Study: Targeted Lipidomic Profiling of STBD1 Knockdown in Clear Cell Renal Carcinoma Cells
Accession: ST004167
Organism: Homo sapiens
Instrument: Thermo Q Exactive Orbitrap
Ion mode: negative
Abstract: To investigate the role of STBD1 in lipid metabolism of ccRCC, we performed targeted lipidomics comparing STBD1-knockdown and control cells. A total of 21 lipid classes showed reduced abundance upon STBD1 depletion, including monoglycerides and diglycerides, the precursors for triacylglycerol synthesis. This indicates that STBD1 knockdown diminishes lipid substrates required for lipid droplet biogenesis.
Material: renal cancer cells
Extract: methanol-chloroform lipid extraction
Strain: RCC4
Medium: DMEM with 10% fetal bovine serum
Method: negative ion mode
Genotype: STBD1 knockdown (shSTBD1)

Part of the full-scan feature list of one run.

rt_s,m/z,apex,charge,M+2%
249,281.249,4.8e4,1,-
249,733.338,4.7e4,1,53
249,457.206,3.8e4,1,-
249,431.299,3.1e4,-,-
249,530.867,2.9e4,-,-
249,455.319,2.1e4,-,-
249,834.253,1.5e4,-,-
249,444.892,1.4e4,-,-
249,566.836,1.4e4,-,-
249,492.196,1.4e4,-,-
249,519.187,1.3e4,-,-
249,204.940,1.2e4,-,-
249,760.356,1.2e4,1,-
249,357.280,1.2e4,-,-
251,743.366,5.0e4,1,-
251,254.917,1.3e4,-,-
252,832.255,1.5e4,-,-
252,486.208,1.4e4,-,-
254,502.204,2.3e4,-,-
254,697.360,2.0e4,1,-
255,348.870,1.3e4,-,-
257,231.918,1.3e4,-,-
269,370.279,8.1e4,1,-
276,492.347,4.1e4,1,-
287,369.174,2.4e4,1,-
290,839.488,2.1e4,1,-
296,395.190,2.1e4,1,-
300,425.307,2.7e4,1,-
300,815.489,2.2e4,1,-
300,459.328,1.8e4,-,-
308,1265.983,1.2e4,-,-
315,226.963,1.6e4,-,-
317,628.124,1.9e4,-,-
319,578.142,1.5e5,1,58
319,479.225,6.4e4,1,35
319,588.170,5.0e4,1,-
319,559.217,4.6e4,1,-
319,568.113,3.8e4,-,-
319,570.110,3.2e4,-,-
319,765.472,2.6e4,-,-
319,489.253,2.1e4,-,-
319,526.171,1.9e4,-,-
319,638.153,1.4e4,-,-
319,533.218,1.4e4,-,-
319,283.228,1.3e4,-,-
319,576.147,1.2e4,-,-
320,624.426,1.3e4,-,-
322,431.248,2.2e4,1,-
322,1002.481,1.8e4,-,-
323,459.327,3.5e4,1,-
323,1326.755,2.7e4,-,-
323,650.441,2.3e4,1,-
323,766.475,1.2e4,-,-
325,583.378,7.3e4,1,34
325,593.407,4.3e4,-,-
325,505.333,2.1e4,-,-
325,315.834,1.3e4,-,-
327,933.491,6.5e4,1,17
328,1001.478,3.4e4,-,-
328,207.836,2.2e4,-,-
328,1137.453,1.5e4,-,-
330,536.372,3.4e4,-,-
330,1069.464,2.2e4,-,-
330,860.566,1.3e4,-,-
331,1123.673,3.9e4,1,-
331,326.221,2.5e4,-,-
331,240.928,1.8e4,-,-
333,474.362,8.6e4,1,-
333,677.420,7.2e4,1,-
333,646.857,4.2e4,-,-
333,714.844,3.7e4,-,-
333,526.850,3.6e4,-,-
333,458.863,3.6e4,-,-
333,604.872,3.1e4,-,-
333,562.388,3.1e4,-,-
333,299.223,2.4e4,-,-
333,388.859,2.4e4,-,-
333,267.197,2.3e4,-,-
333,844.571,2.1e4,-,-
333,662.826,2.0e4,-,-
333,203.060,1.8e4,-,-
333,579.841,1.7e4,-,-
333,792.860,1.7e4,-,-
333,736.829,1.6e4,-,-
333,590.824,1.5e4,-,-
333,780.826,1.5e4,-,-
333,776.815,1.4e4,-,-
333,634.823,1.4e4,-,-
333,221.024,1.4e4,-,-
333,359.208,1.3e4,-,-
335,588.898,1.5e5,-,-
335,242.943,1.5e5,-,-
335,396.891,1.3e5,-,-
335,460.146,1.1e5,-,-
335,455.146,1.1e5,1,81
335,265.148,1.1e5,1,-
335,791.487,9.1e4,1,-
335,236.105,8.2e4,-,-
335,650.868,7.7e4,-,-
335,656.885,7.7e4,-,-
